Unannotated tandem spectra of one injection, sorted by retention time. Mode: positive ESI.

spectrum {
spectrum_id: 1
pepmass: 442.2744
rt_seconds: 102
peak_mz, int
70.061, 0.04
147.082, 0.04
165.108, 0.03
166.076, 0.04
169.134, 0.03
173.140, 0.04
185.162, 0.11
186.183, 0.03
188.071, 0.03
197.061, 0.04
213.090, 0.17
213.170, 0.02
214.087, 0.01
223.148, 0.02
230.116, 1.00
231.116, 0.08
233.075, 0.08
244.128, 0.25
286.137, 0.03
326.189, 0.03
332.156, 0.03
355.651, 0.04
}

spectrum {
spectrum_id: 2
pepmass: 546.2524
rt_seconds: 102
peak_mz, int
142.090, 0.11
153.067, 0.12
157.100, 0.17
185.095, 0.30
186.175, 0.10
187.106, 0.62
188.070, 0.10
195.080, 0.08
215.145, 0.25
226.110, 0.09
230.115, 0.23
231.100, 0.10
235.093, 0.61
295.183, 0.08
296.100, 0.10
332.148, 1.00
333.139, 0.13
368.972, 0.13
372.162, 0.08
383.173, 0.09
409.203, 0.11
440.144, 0.09
}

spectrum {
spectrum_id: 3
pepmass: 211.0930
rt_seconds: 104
peak_mz, int
77.040, 0.02
90.050, 0.03
136.158, 0.02
142.052, 0.03
155.069, 0.02
164.054, 0.02
167.068, 0.03
168.068, 1.00
169.074, 0.16
179.086, 0.02
181.076, 0.07
182.077, 0.06
183.093, 0.37
184.097, 0.06
184.847, 0.02
193.069, 0.02
196.066, 0.59
196.231, 0.01
197.071, 0.18
}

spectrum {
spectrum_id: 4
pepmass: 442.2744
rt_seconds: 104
peak_mz, int
70.063, 0.05
84.039, 0.03
86.093, 0.03
115.085, 0.04
133.060, 0.07
134.062, 0.03
148.078, 0.03
157.140, 0.02
169.133, 0.03
183.109, 0.03
185.164, 0.17
200.142, 0.06
212.092, 0.04
213.091, 0.34
230.115, 1.00
230.192, 0.03
231.115, 0.13
233.068, 0.06
244.135, 0.10
247.036, 0.03
329.179, 0.07
384.148, 0.03
}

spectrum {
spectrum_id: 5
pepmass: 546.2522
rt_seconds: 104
peak_mz, int
142.090, 0.10
148.060, 0.10
157.103, 0.14
167.082, 0.14
169.096, 0.15
185.091, 0.49
186.114, 0.07
187.110, 0.43
215.133, 0.21
216.140, 0.10
217.084, 0.11
228.127, 0.07
230.115, 0.11
231.102, 0.09
235.095, 0.48
296.134, 0.08
314.141, 0.08
316.200, 0.09
332.149, 1.00
333.147, 0.22
442.193, 0.07
543.664, 0.08
}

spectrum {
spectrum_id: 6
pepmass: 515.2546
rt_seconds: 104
peak_mz, int
70.063, 0.11
142.105, 0.07
155.077, 0.23
169.099, 0.14
170.092, 0.06
173.103, 0.06
186.126, 0.29
187.126, 0.12
208.000, 0.06
213.077, 0.07
214.120, 0.10
215.138, 0.08
251.150, 0.07
266.114, 0.08
284.123, 0.08
286.107, 0.06
302.135, 1.00
303.126, 0.07
311.168, 0.06
313.683, 0.08
432.264, 0.06
495.173, 0.06
}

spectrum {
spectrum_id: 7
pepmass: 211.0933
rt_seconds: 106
peak_mz, int
98.058, 0.02
128.050, 0.01
140.046, 0.02
142.056, 0.02
156.087, 0.02
166.068, 0.01
167.062, 0.02
168.071, 1.00
169.073, 0.12
171.050, 0.01
181.077, 0.04
182.083, 0.05
183.093, 0.34
184.097, 0.04
193.071, 0.05
194.075, 0.01
196.065, 0.28
197.070, 0.07
200.061, 0.01
211.090, 0.90
}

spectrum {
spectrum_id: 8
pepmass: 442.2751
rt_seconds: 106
peak_mz, int
70.066, 0.05
86.097, 0.05
116.067, 0.01
133.060, 0.03
147.081, 0.02
155.112, 0.01
169.143, 0.01
173.131, 0.01
185.165, 0.13
213.089, 0.11
214.096, 0.01
227.110, 0.01
230.116, 1.00
231.117, 0.06
232.122, 0.02
233.068, 0.06
244.130, 0.07
287.165, 0.01
325.200, 0.01
329.179, 0.01
}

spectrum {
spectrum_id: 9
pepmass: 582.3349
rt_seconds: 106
peak_mz, int
53.073, 0.07
84.078, 0.12
115.088, 0.06
129.102, 0.40
167.088, 0.08
184.102, 0.06
195.110, 0.07
215.140, 1.00
216.138, 0.13
226.158, 0.10
239.147, 0.07
240.137, 0.35
316.138, 0.07
326.213, 0.07
343.232, 0.18
351.167, 0.17
352.186, 0.08
358.180, 0.07
423.155, 0.07
438.248, 0.07
465.248, 0.17
565.292, 0.08
}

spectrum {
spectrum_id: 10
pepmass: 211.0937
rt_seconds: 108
peak_mz, int
115.054, 0.01
142.057, 0.01
167.064, 0.01
168.070, 1.00
169.073, 0.10
181.081, 0.03
182.084, 0.04
183.093, 0.29
184.094, 0.04
192.068, 0.02
193.078, 0.01
196.064, 0.30
197.067, 0.05
198.066, 0.01
}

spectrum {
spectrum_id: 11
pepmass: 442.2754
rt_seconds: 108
peak_mz, int
70.067, 0.04
86.096, 0.05
87.060, 0.01
130.050, 0.03
133.061, 0.06
147.078, 0.07
169.137, 0.02
173.129, 0.04
185.165, 0.10
186.170, 0.02
197.125, 0.01
200.139, 0.01
212.107, 0.02
213.089, 0.23
214.096, 0.02
227.104, 0.01
230.117, 1.00
231.115, 0.07
233.070, 0.06
244.131, 0.21
326.177, 0.01
329.182, 0.02
}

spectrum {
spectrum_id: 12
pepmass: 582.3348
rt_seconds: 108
peak_mz, int
84.080, 0.12
101.106, 0.09
129.102, 0.91
130.106, 0.18
167.083, 0.09
215.141, 1.00
216.136, 0.14
226.151, 0.14
240.131, 0.56
245.115, 0.10
257.150, 0.09
263.117, 0.09
322.138, 0.10
333.156, 0.13
343.231, 0.18
344.222, 0.09
351.165, 0.42
368.196, 0.14
437.140, 0.10
465.246, 0.38
484.227, 0.14
582.330, 0.62
}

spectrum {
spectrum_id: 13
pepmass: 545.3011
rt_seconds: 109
peak_mz, int
119.088, 0.14
153.099, 0.15
185.098, 0.10
195.081, 0.32
198.089, 0.12
199.107, 0.24
203.110, 0.13
212.101, 0.12
215.142, 1.00
217.083, 0.09
230.115, 0.61
231.119, 0.27
232.147, 0.09
244.134, 0.09
275.141, 0.10
296.122, 0.12
316.183, 0.41
332.152, 0.16
344.146, 0.13
373.688, 0.12
377.455, 0.09
409.198, 0.09
}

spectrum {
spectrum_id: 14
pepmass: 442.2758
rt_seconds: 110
peak_mz, int
70.063, 0.09
86.094, 0.06
128.107, 0.05
130.050, 0.08
133.060, 0.04
147.077, 0.23
169.136, 0.07
173.130, 0.15
181.087, 0.03
185.089, 0.03
185.165, 0.08
197.128, 0.03
198.133, 0.03
203.092, 0.03
213.091, 0.23
227.102, 0.09
230.115, 1.00
231.117, 0.04
233.066, 0.03
244.129, 0.75
245.127, 0.03
329.186, 0.04
}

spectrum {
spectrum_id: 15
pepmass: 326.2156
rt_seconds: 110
peak_mz, int
71.068, 0.06
86.097, 0.10
98.060, 0.05
116.071, 0.05
120.057, 0.07
145.045, 0.08
148.078, 0.05
166.125, 0.07
167.080, 0.05
177.121, 0.06
183.152, 0.15
209.104, 0.08
212.147, 0.05
213.124, 1.00
214.134, 0.14
215.129, 0.12
217.115, 0.05
223.082, 0.05
229.153, 0.06
283.096, 0.06
311.103, 0.05
323.134, 0.05
}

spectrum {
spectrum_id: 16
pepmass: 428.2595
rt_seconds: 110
peak_mz, int
70.067, 0.03
130.053, 0.08
147.077, 0.37
157.138, 0.13
159.095, 0.05
168.086, 0.03
171.066, 0.03
179.077, 0.04
182.127, 0.03
196.096, 0.03
209.086, 0.04
210.119, 0.04
215.138, 0.05
217.125, 0.06
227.110, 0.18
242.131, 0.03
244.132, 1.00
245.128, 0.15
264.173, 0.03
316.149, 0.05
333.226, 0.04
357.203, 0.05
}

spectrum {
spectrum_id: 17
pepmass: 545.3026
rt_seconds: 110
peak_mz, int
119.082, 0.12
153.101, 0.05
171.111, 0.06
178.047, 0.06
181.101, 0.09
185.098, 0.06
195.079, 0.16
199.111, 0.06
202.125, 0.09
203.098, 0.05
213.093, 0.07
215.141, 1.00
216.142, 0.12
227.075, 0.05
230.115, 0.68
231.112, 0.06
247.115, 0.07
252.106, 0.06
292.143, 0.05
298.174, 0.08
316.188, 0.19
331.166, 0.14
}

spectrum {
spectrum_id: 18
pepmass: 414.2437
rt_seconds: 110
peak_mz, int
70.065, 0.15
72.084, 0.09
86.097, 0.14
116.071, 0.08
130.048, 0.12
143.118, 0.20
144.080, 0.08
147.078, 0.31
155.088, 0.07
171.095, 0.09
186.174, 0.10
195.115, 0.09
197.123, 0.08
213.124, 0.84
214.136, 0.11
215.136, 0.15
217.115, 0.07
227.108, 0.20
244.133, 1.00
245.135, 0.11
251.069, 0.08
396.112, 0.11
}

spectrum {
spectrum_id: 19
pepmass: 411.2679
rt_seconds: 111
peak_mz, int
70.067, 0.10
114.058, 0.05
116.071, 0.11
117.073, 0.05
127.092, 0.05
136.076, 0.06
147.063, 0.06
169.137, 0.06
171.149, 0.26
172.156, 0.06
181.099, 0.06
190.135, 0.05
199.157, 0.06
213.123, 1.00
214.132, 0.06
227.103, 0.05
244.129, 0.53
245.117, 0.11
248.138, 0.07
252.080, 0.05
377.195, 0.05
409.190, 0.05
}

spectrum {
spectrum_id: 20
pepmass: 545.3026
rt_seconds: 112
peak_mz, int
119.083, 0.26
120.085, 0.06
140.076, 0.06
153.099, 0.07
167.121, 0.10
171.116, 0.10
185.095, 0.05
186.085, 0.06
195.078, 0.14
213.091, 0.13
215.140, 0.69
216.142, 0.07
230.116, 1.00
231.117, 0.09
252.103, 0.09
270.127, 0.06
285.160, 0.09
298.176, 0.24
314.137, 0.06
316.191, 0.23
317.196, 0.06
331.164, 0.22
}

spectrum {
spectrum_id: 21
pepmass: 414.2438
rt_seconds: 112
peak_mz, int
70.057, 0.05
72.083, 0.07
86.097, 0.20
120.085, 0.04
130.051, 0.38
143.122, 0.06
144.121, 0.04
147.079, 0.29
148.078, 0.05
169.063, 0.04
171.150, 0.10
195.116, 0.05
208.147, 0.04
209.095, 0.04
213.126, 0.71
214.125, 0.10
227.103, 0.14
234.233, 0.05
244.132, 1.00
245.133, 0.17
359.182, 0.06
367.150, 0.05
}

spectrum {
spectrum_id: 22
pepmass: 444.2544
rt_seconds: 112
peak_mz, int
70.064, 0.17
86.097, 0.27
116.077, 0.27
147.079, 0.72
163.051, 0.11
169.136, 0.29
170.134, 0.13
173.129, 0.36
185.093, 0.10
197.125, 0.48
201.123, 0.16
202.135, 0.11
209.086, 0.10
213.092, 0.17
227.109, 0.96
228.105, 0.10
230.114, 0.91
231.123, 0.14
244.132, 1.00
245.140, 0.24
276.115, 0.11
326.181, 0.13
}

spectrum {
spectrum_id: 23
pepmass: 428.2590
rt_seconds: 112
peak_mz, int
47.003, 0.04
70.066, 0.04
115.088, 0.08
122.070, 0.04
126.052, 0.05
130.054, 0.14
147.078, 0.39
157.134, 0.12
178.021, 0.04
181.088, 0.05
183.152, 0.12
199.071, 0.04
211.143, 0.06
227.106, 0.17
244.132, 1.00
245.134, 0.14
314.173, 0.06
317.091, 0.04
325.189, 0.05
354.163, 0.04
426.203, 0.04
428.258, 0.05
}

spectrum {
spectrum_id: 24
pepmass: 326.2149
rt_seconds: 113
peak_mz, int
70.067, 0.07
86.098, 0.10
116.075, 0.29
120.099, 0.08
158.084, 0.11
164.070, 0.10
166.076, 0.12
175.125, 0.08
181.045, 0.10
183.151, 0.38
185.159, 0.26
190.065, 0.08
202.077, 0.09
211.146, 0.07
213.125, 1.00
214.134, 0.23
215.148, 0.09
216.130, 0.09
229.149, 0.09
232.062, 0.09
253.083, 0.12
324.121, 0.09
}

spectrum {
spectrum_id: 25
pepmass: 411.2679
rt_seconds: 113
peak_mz, int
70.066, 0.09
71.068, 0.06
86.097, 0.13
116.073, 0.17
130.048, 0.15
143.117, 0.12
147.079, 0.44
166.084, 0.06
169.138, 0.05
171.153, 0.20
179.095, 0.07
190.065, 0.07
197.124, 0.08
212.138, 0.05
213.126, 1.00
214.130, 0.18
215.129, 0.09
221.087, 0.06
227.103, 0.11
229.072, 0.05
244.133, 0.81
399.158, 0.06
}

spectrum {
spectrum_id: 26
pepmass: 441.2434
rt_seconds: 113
peak_mz, int
70.067, 0.13
86.097, 0.25
102.053, 0.11
116.068, 0.19
169.136, 0.55
173.127, 0.13
185.164, 0.11
186.166, 0.12
197.130, 0.63
198.127, 0.21
201.120, 0.13
209.095, 0.13
211.150, 0.18
213.093, 0.30
227.101, 0.79
229.154, 0.19
230.118, 1.00
231.115, 0.18
244.135, 0.34
278.174, 0.14
326.175, 0.29
379.167, 0.13
}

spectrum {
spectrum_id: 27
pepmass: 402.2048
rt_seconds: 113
peak_mz, int
84.080, 0.17
88.036, 0.13
98.060, 0.13
116.071, 0.22
129.105, 0.13
142.052, 0.22
155.080, 0.11
159.077, 0.70
167.080, 0.13
170.084, 0.13
181.135, 0.13
183.143, 0.13
187.073, 1.00
213.124, 0.11
214.139, 0.15
215.142, 0.16
232.130, 0.14
236.100, 0.11
240.142, 0.17
296.145, 0.12
338.131, 0.12
356.112, 0.13
}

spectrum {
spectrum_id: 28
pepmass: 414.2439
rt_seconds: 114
peak_mz, int
70.065, 0.10
72.082, 0.03
84.039, 0.02
86.095, 0.08
116.073, 0.02
117.073, 0.02
130.050, 0.13
143.122, 0.06
147.078, 0.35
171.145, 0.02
199.120, 0.02
213.125, 0.21
214.131, 0.08
226.131, 0.02
227.106, 0.14
228.106, 0.04
229.148, 0.03
244.011, 0.02
244.132, 1.00
245.139, 0.09
298.067, 0.02
301.167, 0.02
}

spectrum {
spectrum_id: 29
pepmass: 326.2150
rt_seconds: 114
peak_mz, int
70.063, 0.16
86.097, 0.16
96.082, 0.06
110.064, 0.04
116.052, 0.05
145.068, 0.04
156.079, 0.04
165.067, 0.05
172.043, 0.08
185.115, 0.04
186.096, 0.07
190.030, 0.10
191.042, 0.06
199.116, 0.05
211.146, 0.11
213.126, 1.00
214.123, 0.12
215.130, 0.05
229.158, 0.05
248.159, 0.07
256.124, 0.06
324.270, 0.06
}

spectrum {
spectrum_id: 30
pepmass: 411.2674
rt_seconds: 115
peak_mz, int
70.064, 0.05
84.045, 0.03
86.094, 0.03
117.080, 0.04
120.078, 0.05
128.122, 0.04
130.052, 0.10
136.077, 0.08
140.990, 0.03
147.077, 0.27
170.059, 0.03
171.156, 0.05
172.157, 0.04
199.135, 0.04
204.111, 0.03
213.124, 1.00
214.127, 0.07
219.111, 0.03
227.107, 0.10
229.141, 0.04
244.131, 0.35
261.167, 0.03
}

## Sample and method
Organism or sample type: Pseudomonas aeruginosa
Instrument: microTOF LC
This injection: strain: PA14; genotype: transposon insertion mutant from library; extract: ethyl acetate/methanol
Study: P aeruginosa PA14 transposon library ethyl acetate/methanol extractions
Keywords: proteomics
Accession: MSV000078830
